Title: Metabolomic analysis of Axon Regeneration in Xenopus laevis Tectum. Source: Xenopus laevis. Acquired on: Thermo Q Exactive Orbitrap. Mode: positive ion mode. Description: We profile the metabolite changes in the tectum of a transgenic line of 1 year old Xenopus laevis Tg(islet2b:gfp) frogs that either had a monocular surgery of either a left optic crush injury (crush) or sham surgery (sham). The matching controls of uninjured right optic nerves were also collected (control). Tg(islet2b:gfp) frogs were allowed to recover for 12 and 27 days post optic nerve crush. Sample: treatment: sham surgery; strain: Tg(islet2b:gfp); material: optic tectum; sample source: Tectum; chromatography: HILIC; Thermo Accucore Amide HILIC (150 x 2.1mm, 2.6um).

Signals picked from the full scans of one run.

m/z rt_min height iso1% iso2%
449.286 1.79 2.4e5 26 -
130.159 1.79 2.3e5 - -
313.197 1.79 2.3e5 - -
719.351 1.79 2.2e5 35 34
285.289 1.79 2.1e5 - -
368.424 1.79 2.1e5 - -
285.327 1.79 2.0e5 - -
330.314 1.79 2.0e5 - -
308.242 1.79 2.0e5 - -
499.221 1.79 1.9e5 - -
338.260 1.79 1.9e5 22 46
465.260 1.79 1.8e5 - -
158.154 1.79 1.8e5 - -
160.133 1.79 1.6e5 - -
460.268 1.79 1.6e5 - -
400.305 1.79 1.6e5 - -
186.185 1.79 1.5e5 - -
270.315 1.79 1.5e5 - -
342.101 1.79 1.5e5 - -
398.240 1.79 1.5e5 - -
121.974 1.79 1.5e5 - -
526.430 1.79 1.5e5 25 -
625.390 1.79 1.4e5 - -
172.169 1.79 1.3e5 - -
512.414 1.79 1.3e5 - -
729.416 1.79 1.3e5 - -
202.180 1.79 1.3e5 - -
440.408 1.79 1.3e5 - -
449.347 1.79 1.3e5 - -
71.082 1.79 1.3e5 - -
312.362 1.79 1.2e5 - -
585.287 1.79 1.2e5 - -
146.980 1.79 1.2e5 - -
127.123 1.79 1.2e5 - -
156.042 1.79 1.2e5 - -
477.342 1.79 1.2e5 - -
174.148 1.79 1.2e5 - -
405.260 1.79 1.2e5 - -
195.149 1.79 1.1e5 - -
115.123 1.79 1.1e5 - -
439.221 1.79 1.0e5 - -
255.156 1.79 1.0e5 - -
200.200 1.79 1.0e5 - -
414.214 1.79 1.0e5 - -
425.286 1.79 9.4e4 - -
394.352 1.79 9.3e4 - -
283.174 1.79 9.0e4 - -
316.320 1.79 8.9e4 - -
487.359 1.79 8.4e4 - -
87.100 1.86 1.8e5 - -
69.045 1.86 1.3e5 - -
79.990 1.90 6.8e5 - -
118.086 1.93 3.2e5 - -
130.159 1.93 1.1e5 - -
146.117 1.95 1.2e6 7 -
279.092 1.95 1.2e6 16 -
113.107 1.95 9.9e5 7 -
316.211 1.95 8.8e5 - -
300.325 1.95 8.1e5 23 -
360.361 1.95 6.9e5 - -
300.201 1.95 6.7e5 - -
256.175 1.95 6.2e5 - -
318.291 1.95 6.0e5 14 25
205.079 1.95 6.0e5 - -
282.315 1.95 5.5e5 23 -
532.383 1.95 5.4e5 27 8
105.110 1.95 5.3e5 - -
233.200 1.95 4.7e5 - -
263.088 1.95 4.6e5 - -
324.150 1.95 4.6e5 16 -
352.181 1.95 4.4e5 - -
488.356 1.95 4.1e5 20 -
125.107 1.95 3.8e5 - -
698.422 1.95 3.5e5 - -
522.317 1.95 2.9e5 44 50
346.309 1.95 2.8e5 32 -
118.123 1.95 2.8e5 - -
180.058 1.95 2.7e5 - -
132.102 1.95 2.6e5 - -
365.156 1.95 2.4e5 - -
328.232 1.95 2.3e5 32 28
493.312 1.95 2.3e5 23 -
708.487 1.95 2.2e5 39 -
208.117 1.95 2.2e5 - -
111.092 1.95 2.2e5 - -
141.138 1.95 2.1e5 - -
444.330 1.95 2.0e5 - -
203.175 1.95 1.9e5 - -
326.377 1.95 1.9e5 - -
478.291 1.95 1.9e5 42 -
116.107 1.95 1.8e5 - -
318.278 1.95 1.8e5 29 -
453.208 1.95 1.8e5 - -
277.113 1.95 1.8e5 - -
497.234 1.95 1.7e5 29 -
321.130 1.95 1.7e5 - -
433.282 1.95 1.7e5 - -
597.338 1.95 1.7e5 - -
409.182 1.95 1.6e5 - -
212.149 1.95 1.6e5 - -
345.230 1.95 1.6e5 - -
296.294 1.95 1.6e5 - -
553.312 1.95 1.6e5 41 -
133.076 1.95 1.6e5 - -
509.286 1.95 1.5e5 - -
342.335 1.95 1.5e5 - -
543.247 1.95 1.5e5 - -
348.325 1.95 1.5e5 - -
587.272 1.95 1.5e5 - -
393.284 1.95 1.5e5 - -
242.283 1.95 1.5e5 - -
233.078 1.95 1.5e5 - -
337.145 1.95 1.4e5 - -
421.316 1.95 1.4e5 - -
641.364 1.95 1.4e5 - -
685.390 1.95 1.4e5 - -
567.347 1.95 1.4e5 12 -
631.299 1.95 1.4e5 48 -
239.148 1.95 1.4e5 - -
285.289 1.95 1.4e5 - -
173.078 1.95 1.4e5 - -
119.118 1.95 1.3e5 - -
240.180 1.95 1.3e5 - -
87.092 1.95 1.3e5 - -
483.247 1.95 1.3e5 - -
312.288 1.95 1.3e5 - -
786.474 1.95 1.2e5 68 -
472.361 1.95 1.2e5 - -
331.208 1.95 1.2e5 - -
313.320 1.95 1.2e5 - -
144.982 1.95 1.2e5 - -
308.242 1.95 1.2e5 - -
372.258 1.95 1.2e5 - -
330.314 1.95 1.2e5 - -
541.260 1.95 1.1e5 - -
366.291 1.95 1.1e5 - -
314.304 1.95 1.1e5 - -
91.054 1.95 1.1e5 - -
338.260 1.95 1.1e5 - -
100.112 1.95 1.1e5 - -
675.325 1.95 1.0e5 - -
516.388 1.95 1.0e5 - -
299.305 1.95 1.0e5 - -
195.122 1.95 1.0e5 - -
302.283 1.95 1.0e5 - -
71.082 1.95 9.9e4 - -
387.086 1.95 9.8e4 - -
87.722 1.95 9.5e4 - -
416.284 1.95 9.5e4 - -
186.185 1.95 9.5e4 - -
625.390 1.95 9.4e4 - -
148.096 1.95 9.3e4 - -
439.221 1.95 9.3e4 - -
434.265 1.95 8.8e4 - -
271.273 1.95 8.6e4 - -
87.725 1.95 8.6e4 - -
136.061 1.98 4.3e5 - -
282.315 2.05 1.1e6 21 -
88.112 2.05 1.0e6 - -
205.079 2.05 8.7e5 - -
217.104 2.05 8.4e5 - -
79.990 2.05 7.9e5 - -
261.130 2.05 7.9e5 - -
125.107 2.05 7.0e5 - -
118.086 2.05 6.7e5 - -
118.123 2.05 5.6e5 - -
273.166 2.05 5.6e5 - -
132.102 2.05 5.1e5 - -
346.309 2.05 4.7e5 - -
203.175 2.05 4.4e5 - -
153.138 2.05 4.3e5 - -
228.268 2.05 3.7e5 - -
365.156 2.05 3.6e5 - -
87.100 2.05 3.6e5 - -
116.107 2.05 3.4e5 - -
277.104 2.05 3.2e5 - -
321.130 2.05 3.2e5 - -
180.059 2.05 3.2e5 - -
409.182 2.05 2.9e5 - -
296.294 2.05 2.8e5 - -
342.336 2.05 2.8e5 - -
130.159 2.05 2.8e5 - -
597.338 2.05 2.7e5 - -
314.304 2.05 2.7e5 - -
95.061 2.05 2.5e5 - -
212.149 2.05 2.5e5 - -
81.045 2.05 2.4e5 - -
312.289 2.05 2.4e5 - -
69.045 2.05 2.4e5 - -
208.117 2.05 2.3e5 - -
133.076 2.05 2.3e5 - -
270.278 2.05 2.3e5 - -
195.122 2.05 2.2e5 - -
553.312 2.05 2.2e5 - -
100.112 2.05 2.2e5 - -
631.299 2.05 2.2e5 - -
103.095 2.05 2.1e5 - -
641.364 2.05 2.1e5 - -
233.078 2.05 1.9e5 - -
123.079 2.05 1.8e5 - -
90.977 2.05 1.8e5 - -
509.286 2.05 1.8e5 - -
319.295 2.05 1.7e5 - -
320.294 2.05 1.6e5 - -
543.247 2.05 1.5e5 - -
251.185 2.05 1.4e5 - -
158.154 2.05 1.4e5 - -
368.424 2.05 1.4e5 - -
121.974 2.05 1.3e5 - -
719.351 2.05 1.3e5 - -
338.260 2.05 1.3e5 - -
91.054 2.05 1.3e5 - -
239.148 2.05 1.3e5 - -
330.314 2.05 1.3e5 - -
541.261 2.05 1.2e5 - -
172.169 2.05 1.2e5 - -
114.128 2.05 1.2e5 - -
127.123 2.05 1.2e5 - -
301.074 2.05 1.1e5 - -
172.979 2.05 9.0e4 - -
74.097 2.14 1.2e6 - -
132.003 2.18 1.2e6 - -
393.208 2.18 1.2e6 - -
100.112 2.18 1.2e6 - -
119.118 2.18 1.2e6 - -
123.079 2.18 1.2e6 - -
242.283 2.18 1.1e6 - -
180.059 2.18 1.1e6 - -
331.208 2.18 1.1e6 - -
444.331 2.18 1.1e6 16 -
215.125 2.18 1.1e6 - -
497.234 2.18 1.1e6 21 -
685.391 2.18 1.1e6 36 -
564.357 2.18 1.1e6 25 -
313.320 2.18 1.0e6 18 -
368.424 2.18 1.0e6 20 -
483.247 2.18 1.0e6 - -
81.988 2.18 1.0e6 - -
527.273 2.18 1.0e6 12 28
233.078 2.18 1.0e6 - -
449.286 2.18 9.9e5 26 -
328.232 2.18 9.7e5 4 32
719.351 2.18 9.7e5 39 29
340.320 2.18 9.6e5 - -
212.149 2.18 9.5e5 - -
437.234 2.18 9.5e5 7 -
195.122 2.18 9.4e5 - -
708.487 2.18 9.2e5 32 -
313.198 2.18 9.2e5 20 -
121.974 2.18 9.2e5 - -
330.314 2.18 9.1e5 - -
478.292 2.18 9.0e5 25 37
155.144 2.18 9.0e5 - -
270.315 2.18 8.9e5 - -
537.338 2.18 8.9e5 27 -
338.260 2.18 8.8e5 - -
366.291 2.18 8.8e5 38 43
160.133 2.18 8.3e5 - -
158.154 2.18 8.1e5 - -
302.284 2.18 8.0e5 - -
414.147 2.18 8.0e5 6 -
541.261 2.18 7.9e5 25 -
368.351 2.18 7.8e5 - -
499.221 2.18 7.8e5 - -
608.383 2.18 7.6e5 23 -
182.190 2.18 7.5e5 - -
127.123 2.18 7.5e5 - -
198.097 2.18 7.5e5 - -
196.205 2.18 7.5e5 - -
133.076 2.18 7.5e5 - -
121.016 2.18 7.5e5 - -
208.117 2.18 7.5e5 - -
729.417 2.18 7.4e5 26 -
239.148 2.18 7.4e5 - -
308.242 2.18 7.4e5 - -
195.149 2.18 7.3e5 - -
285.289 2.18 7.2e5 26 -
581.364 2.18 6.7e5 36 -
258.278 2.18 6.6e5 - -
742.448 2.18 6.6e5 41 26
312.362 2.18 6.6e5 - -
393.285 2.18 6.5e5 - -
421.316 2.18 6.5e5 10 -
465.260 2.18 6.5e5 - -
405.260 2.18 6.4e5 - -
481.260 2.18 6.3e5 - -
186.185 2.18 6.3e5 - -
271.274 2.18 6.3e5 - -
272.294 2.18 6.2e5 - -
254.283 2.18 6.2e5 - -
374.341 2.18 6.0e5 - -
585.287 2.18 5.9e5 - -
545.244 2.18 5.8e5 - -
240.180 2.18 5.8e5 - -
629.313 2.18 5.7e5 - -
172.169 2.18 5.7e5 - -
200.200 2.18 5.7e5 - -
299.305 2.18 5.7e5 - -
571.299 2.18 5.6e5 38 8
615.325 2.18 5.6e5 30 12
129.138 2.18 5.5e5 - -
174.148 2.18 5.5e5 - -
752.513 2.18 5.5e5 58 -
90.977 2.18 5.4e5 - -
146.980 2.18 5.4e5 - -
228.232 2.18 5.3e5 - -
94.065 2.18 5.3e5 - -
625.390 2.18 5.3e5 33 -
371.091 2.18 5.2e5 - -
71.082 2.18 5.2e5 - -
372.258 2.18 5.1e5 - -
101.108 2.18 5.1e5 - -
214.216 2.18 5.1e5 - -
763.378 2.18 5.0e5 - -
102.055 2.18 5.0e5 - -
188.164 2.18 4.9e5 - -
242.247 2.18 4.9e5 - -
280.299 2.18 4.9e5 - -
114.128 2.18 4.9e5 - -
150.127 2.18 4.8e5 - -
652.409 2.18 4.8e5 7 -
122.096 2.18 4.8e5 - -
220.090 2.18 4.6e5 - -
251.185 2.18 4.5e5 - -
97.076 2.18 4.3e5 - -
240.966 2.18 4.3e5 - -
303.141 2.18 4.2e5 - -
144.138 2.18 4.2e5 - -
472.362 2.18 4.2e5 9 -
137.059 2.18 4.2e5 - -
773.443 2.18 4.1e5 - -
786.474 2.18 4.1e5 - -
172.979 2.18 4.1e5 - -
140.068 2.18 4.0e5 - -
165.138 2.18 4.0e5 - -
183.149 2.18 4.0e5 - -
439.221 2.18 4.0e5 - -
400.304 2.18 3.9e5 - -
328.320 2.18 3.9e5 - -
482.404 2.18 3.9e5 - -
123.055 2.18 3.9e5 - -
342.211 2.18 3.9e5 - -
334.286 2.18 3.8e5 - -
255.156 2.18 3.8e5 - -
525.287 2.18 3.8e5 14 -
276.268 2.18 3.7e5 - -
659.351 2.18 3.6e5 59 -
340.356 2.18 3.6e5 - -
108.081 2.18 3.6e5 - -
181.133 2.18 3.5e5 - -
115.123 2.18 3.5e5 - -
202.180 2.18 3.5e5 - -
342.101 2.18 3.5e5 - -
173.078 2.18 3.5e5 - -
506.323 2.18 3.4e5 - -
268.211 2.18 3.4e5 - -
340.392 2.18 3.3e5 - -
405.052 2.18 3.3e5 - -
526.430 2.18 3.3e5 - -
434.266 2.18 3.3e5 - -
116.143 2.18 3.3e5 - -
387.086 2.18 3.2e5 - -
398.240 2.18 3.2e5 - -
173.107 2.18 3.2e5 - -
148.096 2.18 3.2e5 - -
155.154 2.18 3.2e5 - -
570.456 2.18 3.1e5 - -
669.416 2.18 3.1e5 - -
389.250 2.18 3.1e5 - -
516.388 2.18 3.0e5 - -
168.065 2.18 3.0e5 - -
703.378 2.18 3.0e5 - -
289.140 2.18 3.0e5 - -
394.351 2.18 3.0e5 - -
119.085 2.18 2.9e5 - -
438.378 2.18 2.9e5 - -
556.440 2.18 2.9e5 - -
495.089 2.18 2.9e5 - -
286.273 2.18 2.9e5 - -
212.200 2.18 2.9e5 - -
301.074 2.18 2.9e5 - -
155.117 2.18 2.8e5 - -
294.279 2.18 2.8e5 - -
614.482 2.18 2.7e5 - -
414.214 2.18 2.7e5 - -
696.435 2.18 2.7e5 - -
196.144 2.18 2.7e5 - -
796.539 2.18 2.6e5 - -
117.102 2.18 2.6e5 - -
226.951 2.18 2.6e5 - -
375.344 2.18 2.6e5 - -
449.347 2.18 2.6e5 - -
162.127 2.18 2.6e5 - -
391.193 2.18 2.6e5 - -
252.143 2.18 2.6e5 - -
180.088 2.18 2.6e5 - -
416.284 2.18 2.5e5 - -
460.267 2.18 2.5e5 - -
280.190 2.18 2.4e5 - -
487.359 2.18 2.4e5 - -
